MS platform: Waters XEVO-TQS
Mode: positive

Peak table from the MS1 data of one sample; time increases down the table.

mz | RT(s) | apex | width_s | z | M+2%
59.523 | 7 | 4.4e6 | 10 | - | -
219.177 | 18 | 4.1e6 | 17 | - | -
180.691 | 26 | 4.4e6 | 6 | - | -
180.947 | 36 | 3.3e6 | 30 | - | -
181.011 | 37 | 5.2e6 | 6 | - | -
119.148 | 44 | 4.1e6 | 14 | - | -
56.705 | 45 | 3.9e6 | 8 | - | -
57.218 | 54 | 3.4e6 | 20 | - | -
57.025 | 63 | 4.5e6 | 15 | - | -
139.577 | 64 | 6.4e6 | 80 | - | -
98.719 | 67 | 7.5e6 | 152 | - | -
57.090 | 67 | 4.3e6 | 76 | - | -
117.291 | 69 | 4.4e6 | 14 | - | -
181.331 | 81 | 3.5e6 | 13 | - | -
155.267 | 94 | 3.6e6 | 9 | - | -
153.282 | 95 | 3.6e6 | 7 | - | -
116.651 | 96 | 4.2e6 | 8 | - | -
117.483 | 104 | 5.1e6 | 9 | - | -
119.148 | 133 | 4.2e6 | 23 | - | -
149.312 | 141 | 3.7e6 | 6 | - | -
153.026 | 156 | 3.6e6 | 13 | - | -
118.700 | 159 | 4.9e6 | 7 | - | -
57.922 | 185 | 5.0e6 | 22 | - | -
152.898 | 188 | 3.7e6 | 13 | - | -
58.370 | 189 | 3.9e6 | 10 | - | -
137.272 | 190 | 3.7e6 | 9 | - | -
180.627 | 251 | 4.2e6 | 4 | - | -
94.940 | 275 | 3.5e6 | 60 | - | -
83.989 | 279 | 4.4e6 | 31 | - | -
84.309 | 279 | 3.8e6 | 31 | - | -
99.103 | 280 | 7.0e6 | 23 | - | -
95.901 | 280 | 5.7e6 | 27 | - | -
84.117 | 280 | 5.5e6 | 21 | - | -
95.709 | 280 | 3.4e6 | 40 | - | -
280.010 | 280 | 3.4e6 | 29 | - | -
346.860 | 281 | 4.1e6 | 9 | - | -
83.668 | 281 | 3.8e6 | 30 | - | -
96.093 | 282 | 4.5e6 | 36 | - | -
95.965 | 282 | 4.5e6 | 21 | - | -
175.120 | 282 | 4.2e6 | 49 | - | -
119.725 | 282 | 4.2e6 | 19 | - | -
346.988 | 282 | 3.3e6 | 21 | - | -
95.773 | 283 | 3.7e6 | 41 | - | -
83.604 | 283 | 3.3e6 | 42 | - | -
346.732 | 284 | 3.7e6 | 15 | - | -
95.837 | 285 | 4.7e6 | 19 | - | -
347.244 | 285 | 3.8e6 | 18 | - | -
83.924 | 286 | 4.4e6 | 43 | - | -
95.645 | 286 | 3.3e6 | 28 | - | -
96.221 | 287 | 5.6e6 | 20 | - | -
117.483 | 287 | 4.8e6 | 9 | - | -
96.285 | 287 | 4.5e6 | 36 | - | -
142.972 | 288 | 5.8e6 | 35 | - | -
124.592 | 288 | 4.8e6 | 23 | - | -
57.730 | 288 | 4.3e6 | 100 | - | -
289.359 | 288 | 3.8e6 | 8 | - | -
125.488 | 288 | 3.3e6 | 27 | - | -
644.899 | 289 | 4.6e6 | 23 | - | -
96.157 | 289 | 4.5e6 | 28 | - | -
84.373 | 289 | 4.3e6 | 32 | - | -
143.164 | 290 | 7.5e6 | 34 | - | -
84.181 | 290 | 5.5e6 | 25 | - | -
143.036 | 290 | 5.4e6 | 32 | - | -
83.732 | 290 | 4.7e6 | 23 | - | -
84.053 | 290 | 4.4e6 | 40 | - | -
84.245 | 290 | 4.4e6 | 25 | - | -
83.860 | 290 | 4.4e6 | 26 | - | -
95.580 | 290 | 3.6e6 | 22 | - | -
84.821 | 290 | 3.2e6 | 24 | - | -
645.219 | 292 | 6.6e6 | 20 | - | -
603.925 | 292 | 4.4e6 | 19 | - | -
301.718 | 292 | 3.9e6 | 25 | - | -
646.180 | 292 | 3.3e6 | 16 | - | -
302.230 | 293 | 6.6e6 | 19 | - | -
604.181 | 293 | 5.4e6 | 15 | - | -
302.422 | 293 | 5.1e6 | 19 | - | -
603.989 | 293 | 5.0e6 | 17 | - | -
604.373 | 293 | 5.0e6 | 14 | - | -
645.604 | 293 | 4.9e6 | 18 | - | -
604.501 | 293 | 4.2e6 | 18 | - | -
604.245 | 293 | 4.0e6 | 22 | - | -
83.796 | 293 | 4.0e6 | 39 | - | -
302.550 | 293 | 3.3e6 | 20 | - | -
645.156 | 294 | 6.0e6 | 15 | - | -
302.166 | 294 | 5.3e6 | 18 | - | -
604.437 | 294 | 5.1e6 | 16 | - | -
604.117 | 294 | 4.0e6 | 19 | - | -
645.732 | 294 | 3.9e6 | 22 | - | -
646.244 | 294 | 3.7e6 | 11 | - | -
645.283 | 295 | 6.0e6 | 14 | - | -
174.927 | 295 | 4.5e6 | 13 | - | -
644.963 | 295 | 4.5e6 | 15 | - | -
175.248 | 295 | 4.3e6 | 58 | - | -
265.731 | 295 | 4.2e6 | 11 | - | -
604.309 | 295 | 3.8e6 | 19 | - | -
112.488 | 295 | 3.7e6 | 16 | - | -
265.987 | 295 | 3.7e6 | 17 | - | -
112.424 | 296 | 6.8e6 | 19 | - | -
645.348 | 296 | 6.5e6 | 16 | - | -
645.476 | 296 | 6.0e6 | 15 | - | -
645.412 | 296 | 6.0e6 | 13 | - | -
142.651 | 296 | 5.0e6 | 32 | - | -
142.715 | 296 | 4.7e6 | 38 | - | -
645.668 | 296 | 4.4e6 | 15 | - | -
142.587 | 296 | 4.2e6 | 28 | - | -
301.654 | 296 | 4.0e6 | 18 | - | -
645.924 | 296 | 3.6e6 | 16 | - | -
112.296 | 297 | 1.6e7 | 18 | - | -
645.540 | 297 | 5.5e6 | 18 | - | -
645.027 | 297 | 5.5e6 | 20 | - | -
645.796 | 297 | 4.7e6 | 15 | - | -
302.358 | 297 | 4.6e6 | 19 | - | -
57.858 | 297 | 4.6e6 | 41 | - | -
645.091 | 297 | 4.5e6 | 20 | - | -
266.307 | 297 | 4.1e6 | 14 | - | -
646.052 | 297 | 3.6e6 | 14 | - | -
266.371 | 297 | 3.5e6 | 15 | - | -
646.500 | 297 | 3.4e6 | 22 | - | -
266.243 | 297 | 3.3e6 | 20 | - | -
69.258 | 297 | 3.3e6 | 16 | - | -
112.168 | 298 | 2.0e7 | 17 | - | -
111.911 | 298 | 1.9e7 | 16 | - | -
112.104 | 298 | 1.9e7 | 14 | - | -
111.783 | 298 | 1.8e7 | 14 | - | -
111.719 | 298 | 1.6e7 | 16 | - | -
111.847 | 298 | 1.5e7 | 17 | - | -
112.360 | 298 | 1.1e7 | 19 | - | -
111.591 | 298 | 9.9e6 | 17 | - | -
111.527 | 298 | 8.4e6 | 16 | - | -
301.910 | 298 | 5.6e6 | 19 | - | -
301.846 | 298 | 5.3e6 | 20 | - | -
302.294 | 298 | 5.3e6 | 20 | - | -
143.356 | 298 | 5.2e6 | 15 | - | -
301.782 | 298 | 5.0e6 | 22 | - | -
95.004 | 298 | 4.4e6 | 32 | - | -
118.700 | 298 | 4.3e6 | 17 | - | -
96.029 | 298 | 4.1e6 | 13 | - | -
604.053 | 298 | 4.0e6 | 21 | - | -
143.420 | 298 | 3.8e6 | 45 | - | -
111.976 | 299 | 2.0e7 | 14 | - | -
112.232 | 299 | 1.7e7 | 17 | - | -
112.040 | 299 | 1.7e7 | 19 | - | -
111.655 | 299 | 1.4e7 | 15 | - | -
143.228 | 299 | 6.2e6 | 29 | - | -
302.102 | 299 | 6.0e6 | 17 | - | -
302.038 | 299 | 5.9e6 | 16 | - | -
142.908 | 299 | 5.8e6 | 33 | - | -
302.486 | 299 | 4.5e6 | 16 | - | -
95.068 | 299 | 3.4e6 | 17 | - | -
266.051 | 299 | 3.3e6 | 21 | - | -
143.484 | 299 | 3.2e6 | 34 | - | -
95.196 | 300 | 4.5e6 | 22 | - | -
118.636 | 300 | 3.6e6 | 32 | - | -
94.748 | 300 | 3.4e6 | 28 | - | -
289.039 | 300 | 3.2e6 | 30 | - | -
266.179 | 301 | 3.7e6 | 13 | - | -
266.115 | 301 | 3.3e6 | 14 | - | -
142.780 | 302 | 4.9e6 | 45 | - | -
301.974 | 303 | 6.3e6 | 15 | - | -
406.215 | 303 | 4.5e6 | 18 | - | -
406.471 | 303 | 4.1e6 | 14 | - | -
406.407 | 303 | 4.0e6 | 22 | - | -
406.535 | 303 | 3.6e6 | 17 | - | -
143.292 | 304 | 6.4e6 | 23 | - | -
405.895 | 304 | 3.8e6 | 20 | - | -
244.215 | 304 | 3.3e6 | 14 | - | -
406.599 | 304 | 3.3e6 | 15 | - | -
151.489 | 305 | 8.9e6 | 9 | - | -
406.343 | 305 | 6.0e6 | 12 | - | -
363.828 | 305 | 4.8e6 | 14 | - | -
385.790 | 305 | 4.0e6 | 18 | - | -
386.046 | 305 | 3.9e6 | 23 | - | -
386.430 | 305 | 3.6e6 | 10 | - | -
386.238 | 305 | 3.4e6 | 16 | - | -
364.340 | 305 | 3.3e6 | 16 | - | -
134.646 | 305 | 3.3e6 | 18 | - | -
149.184 | 305 | 3.2e6 | 36 | - | -
152.514 | 306 | 5.8e6 | 23 | - | -
405.959 | 306 | 4.2e6 | 22 | - | -
364.148 | 306 | 4.1e6 | 23 | - | -
406.087 | 306 | 4.0e6 | 30 | - | -
406.279 | 306 | 3.9e6 | 17 | - | -
386.302 | 306 | 3.9e6 | 17 | - | -
148.927 | 306 | 3.8e6 | 64 | - | -
405.767 | 306 | 3.8e6 | 15 | - | -
135.223 | 306 | 3.7e6 | 14 | - | -
385.598 | 306 | 3.6e6 | 17 | - | -
94.876 | 306 | 3.5e6 | 36 | - | -
94.812 | 306 | 3.4e6 | 29 | - | -
142.844 | 307 | 4.9e6 | 32 | - | -
385.918 | 307 | 4.2e6 | 21 | - | -
175.184 | 307 | 4.0e6 | 84 | - | -
406.023 | 307 | 3.8e6 | 24 | - | -
364.020 | 307 | 3.8e6 | 20 | - | -
405.831 | 307 | 3.5e6 | 20 | - | -
143.100 | 308 | 5.8e6 | 33 | - | -
386.110 | 308 | 5.7e6 | 14 | - | -
385.662 | 308 | 5.4e6 | 10 | - | -
134.838 | 308 | 4.2e6 | 15 | - | -
406.151 | 308 | 4.1e6 | 17 | - | -
139.193 | 308 | 4.0e6 | 10 | - | -
385.854 | 308 | 3.9e6 | 16 | - | -
135.031 | 308 | 3.9e6 | 19 | - | -
386.366 | 308 | 3.8e6 | 14 | - | -
363.892 | 308 | 3.7e6 | 14 | - | -
364.276 | 308 | 3.4e6 | 17 | - | -
151.553 | 309 | 1.7e7 | 17 | - | -
152.450 | 309 | 1.2e7 | 14 | - | -
385.982 | 309 | 4.9e6 | 17 | - | -
364.084 | 309 | 4.7e6 | 21 | - | -
134.902 | 309 | 4.1e6 | 12 | - | -
148.607 | 309 | 4.0e6 | 26 | - | -
135.159 | 309 | 3.9e6 | 21 | - | -
148.863 | 309 | 3.7e6 | 71 | - | -
134.710 | 309 | 3.5e6 | 20 | - | -
134.582 | 309 | 3.4e6 | 15 | - | -
174.991 | 309 | 3.4e6 | 48 | - | -
152.386 | 310 | 1.7e7 | 18 | - | -
123.055 | 310 | 4.3e6 | 18 | - | -
135.095 | 310 | 4.0e6 | 22 | - | -
364.212 | 310 | 4.0e6 | 19 | - | -
109.990 | 310 | 3.5e6 | 24 | - | -
134.774 | 311 | 4.4e6 | 21 | - | -
363.764 | 311 | 4.2e6 | 18 | - | -
385.726 | 311 | 4.0e6 | 18 | - | -
174.863 | 311 | 3.2e6 | 66 | - | -
363.956 | 312 | 3.5e6 | 14 | - | -
135.543 | 313 | 1.0e7 | 24 | - | -
386.174 | 313 | 5.0e6 | 21 | - | -
123.311 | 313 | 4.3e6 | 25 | - | -
122.671 | 313 | 4.0e6 | 24 | - | -
175.055 | 313 | 3.4e6 | 79 | - | -
136.183 | 314 | 1.9e7 | 23 | - | -
135.863 | 314 | 1.7e7 | 22 | - | -
110.054 | 314 | 3.3e6 | 30 | - | -
369.590 | 314 | 3.3e6 | 10 | - | -
136.119 | 315 | 2.0e7 | 20 | - | -
135.927 | 315 | 2.0e7 | 22 | - | -
135.991 | 315 | 1.8e7 | 22 | - | -
348.076 | 315 | 1.7e7 | 19 | - | -
348.396 | 315 | 1.5e7 | 16 | - | -
136.375 | 315 | 1.2e7 | 22 | - | -
136.439 | 315 | 8.6e6 | 15 | - | -
279.626 | 315 | 4.6e6 | 97 | - | -
136.504 | 315 | 4.5e6 | 23 | - | -
148.991 | 315 | 4.3e6 | 16 | - | -
349.037 | 315 | 4.1e6 | 20 | - | -
136.311 | 316 | 1.9e7 | 18 | - | -
348.268 | 316 | 1.7e7 | 19 | - | -
135.671 | 316 | 1.7e7 | 23 | - | -
347.564 | 316 | 1.2e7 | 18 | - | -
347.500 | 316 | 5.8e6 | 15 | - | -
135.479 | 316 | 4.4e6 | 26 | - | -
122.735 | 316 | 4.3e6 | 14 | - | -
135.799 | 317 | 2.0e7 | 22 | - | -
347.756 | 317 | 1.9e7 | 17 | - | -
348.012 | 317 | 1.8e7 | 16 | - | -
348.525 | 317 | 7.7e6 | 17 | - | -
349.165 | 317 | 3.7e6 | 23 | - | -
349.357 | 317 | 3.5e6 | 15 | - | -
369.910 | 317 | 3.2e6 | 17 | - | -
347.820 | 318 | 1.8e7 | 17 | - | -
347.628 | 318 | 1.3e7 | 18 | - | -
58.306 | 318 | 4.5e6 | 102 | - | -
370.103 | 318 | 4.0e6 | 24 | - | -
294.994 | 318 | 3.2e6 | 29 | - | -
347.884 | 319 | 1.9e7 | 18 | - | -
348.204 | 319 | 1.9e7 | 19 | - | -
348.332 | 319 | 1.7e7 | 18 | - | -
348.460 | 319 | 1.1e7 | 20 | - | -
122.927 | 319 | 4.2e6 | 26 | - | -
138.233 | 319 | 4.1e6 | 18 | - | -
349.229 | 319 | 3.7e6 | 27 | - | -
347.692 | 320 | 1.6e7 | 18 | - | -
135.607 | 320 | 1.5e7 | 22 | - | -
348.653 | 320 | 4.6e6 | 22 | - | -
349.293 | 320 | 4.0e6 | 18 | - | -
348.909 | 320 | 3.5e6 | 21 | - | -
348.589 | 321 | 5.7e6 | 21 | - | -
348.717 | 321 | 4.3e6 | 16 | - | -
280.203 | 321 | 3.7e6 | 92 | - | -
153.410 | 321 | 3.2e6 | 25 | - | -
135.735 | 322 | 1.8e7 | 23 | - | -
136.632 | 322 | 5.3e6 | 47 | - | -
349.101 | 322 | 3.3e6 | 28 | - | -
369.975 | 323 | 3.8e6 | 11 | - | -
280.075 | 323 | 3.5e6 | 57 | - | -
348.973 | 324 | 5.0e6 | 17 | - | -
348.781 | 324 | 4.1e6 | 26 | - | -
348.845 | 324 | 3.5e6 | 32 | - | -
370.039 | 324 | 3.3e6 | 23 | - | -
84.181 | 326 | 3.5e6 | 10 | - | -
138.105 | 327 | 3.7e6 | 33 | - | -
174.991 | 329 | 3.8e6 | 11 | - | -
137.400 | 330 | 4.5e6 | 38 | - | -
55.873 | 330 | 4.1e6 | 40 | - | -
182.868 | 330 | 3.3e6 | 13 | - | -
375.993 | 331 | 4.5e6 | 20 | - | -
148.735 | 332 | 3.9e6 | 70 | - | -
148.991 | 332 | 3.3e6 | 27 | - | -
376.506 | 333 | 3.8e6 | 15 | - | -
376.377 | 333 | 3.8e6 | 15 | - | -
376.057 | 333 | 3.6e6 | 26 | - | -
70.219 | 333 | 3.3e6 | 12 | - | -
376.442 | 334 | 4.3e6 | 17 | - | -
280.138 | 334 | 4.0e6 | 78 | - | -
376.249 | 335 | 5.0e6 | 19 | - | -
376.570 | 335 | 4.6e6 | 14 | - | -
375.929 | 335 | 3.4e6 | 14 | - | -
376.185 | 336 | 4.2e6 | 19 | - | -
174.799 | 336 | 4.0e6 | 25 | - | -
280.010 | 337 | 3.6e6 | 84 | - | -
180.307 | 338 | 3.8e6 | 9 | - | -
279.818 | 340 | 3.6e6 | 96 | - | -
151.233 | 340 | 3.4e6 | 25 | - | -
149.248 | 340 | 3.2e6 | 9 | - | -
137.016 | 341 | 5.7e6 | 52 | - | -
96.157 | 341 | 3.3e6 | 14 | - | -
136.760 | 342 | 5.8e6 | 42 | - | -
137.272 | 342 | 5.4e6 | 38 | - | -
137.336 | 342 | 5.3e6 | 36 | - | -
109.414 | 342 | 4.2e6 | 37 | - | -
118.572 | 342 | 3.7e6 | 42 | - | -
153.090 | 343 | 1.0e7 | 47 | - | -
153.410 | 343 | 9.4e6 | 20 | - | -
137.080 | 343 | 6.9e6 | 43 | - | -
136.824 | 343 | 5.4e6 | 45 | - | -
280.267 | 343 | 3.5e6 | 80 | - | -
68.105 | 343 | 3.3e6 | 17 | - | -
153.218 | 344 | 9.9e6 | 41 | - | -
136.888 | 344 | 5.8e6 | 52 | - | -
68.041 | 344 | 3.7e6 | 9 | - | -
68.233 | 344 | 3.5e6 | 11 | - | -
143.164 | 344 | 3.3e6 | 6 | - | -
151.297 | 344 | 3.3e6 | 27 | - | -
136.568 | 345 | 4.3e6 | 20 | - | -
67.977 | 345 | 3.6e6 | 29 | - | -
70.155 | 345 | 3.4e6 | 36 | - | -
109.350 | 346 | 7.2e6 | 36 | - | -
137.144 | 346 | 5.7e6 | 29 | - | -
167.243 | 346 | 3.7e6 | 21 | - | -
137.208 | 347 | 6.6e6 | 31 | - | -
108.901 | 347 | 6.4e6 | 50 | - | -
112.360 | 347 | 3.6e6 | 50 | - | -
136.696 | 348 | 6.3e6 | 47 | - | -
283.981 | 348 | 4.9e6 | 43 | - | -
67.593 | 348 | 4.5e6 | 6 | - | -
55.616 | 348 | 3.7e6 | 9 | - | -
150.913 | 348 | 3.4e6 | 22 | - | -
136.952 | 349 | 6.1e6 | 43 | - | -
166.987 | 349 | 3.5e6 | 19 | - | -
108.645 | 350 | 4.6e6 | 44 | - | -
108.966 | 351 | 8.0e6 | 39 | - | -
109.222 | 351 | 7.8e6 | 42 | - | -
120.045 | 351 | 3.5e6 | 5 | - | -
167.371 | 351 | 3.3e6 | 14 | - | -
119.340 | 351 | 3.3e6 | 65 | - | -
175.055 | 352 | 3.6e6 | 10 | - | -
167.051 | 353 | 3.9e6 | 15 | - | -
151.361 | 353 | 3.6e6 | 15 | - | -
167.179 | 353 | 3.6e6 | 16 | - | -
109.094 | 354 | 7.8e6 | 38 | - | -
97.374 | 355 | 5.5e6 | 69 | - | -
295.122 | 355 | 3.7e6 | 78 | - | -
109.286 | 356 | 6.6e6 | 38 | - | -
122.799 | 356 | 5.0e6 | 60 | - | -
84.053 | 356 | 3.4e6 | 6 | - | -
283.724 | 357 | 3.2e6 | 25 | - | -
376.442 | 357 | 3.2e6 | 9 | - | -
109.030 | 358 | 7.3e6 | 37 | - | -
122.671 | 358 | 4.2e6 | 34 | - | -
140.218 | 358 | 3.6e6 | 44 | - | -
109.158 | 359 | 8.5e6 | 40 | - | -
390.784 | 359 | 5.6e6 | 24 | - | -
123.311 | 359 | 4.9e6 | 45 | - | -
391.168 | 359 | 4.3e6 | 5 | - | -
149.120 | 359 | 3.9e6 | 63 | - | -
280.331 | 359 | 3.9e6 | 60 | - | -
109.926 | 359 | 3.7e6 | 50 | - | -
294.866 | 359 | 3.4e6 | 35 | - | -
390.272 | 360 | 1.0e7 | 12 | - | -
390.144 | 360 | 1.0e7 | 11 | - | -
153.282 | 360 | 9.1e6 | 50 | - | -
390.464 | 360 | 8.5e6 | 18 | - | -
389.760 | 360 | 6.8e6 | 12 | - | -
97.310 | 360 | 6.6e6 | 33 | - | -
122.991 | 360 | 5.7e6 | 46 | - | -
390.656 | 360 | 5.5e6 | 21 | - | -
123.055 | 360 | 5.0e6 | 38 | - | -
118.700 | 360 | 4.1e6 | 11 | - | -
108.581 | 360 | 4.1e6 | 36 | - | -
140.282 | 360 | 4.1e6 | 25 | - | -
110.310 | 360 | 3.2e6 | 13 | - | -
390.016 | 361 | 1.2e7 | 7 | - | -
390.208 | 361 | 1.2e7 | 8 | - | -
389.952 | 361 | 1.2e7 | 6 | - | -
390.336 | 361 | 1.0e7 | 10 | - | -
390.080 | 361 | 9.9e6 | 11 | - | -
389.888 | 361 | 8.2e6 | 19 | - | -
390.592 | 361 | 8.1e6 | 10 | - | -
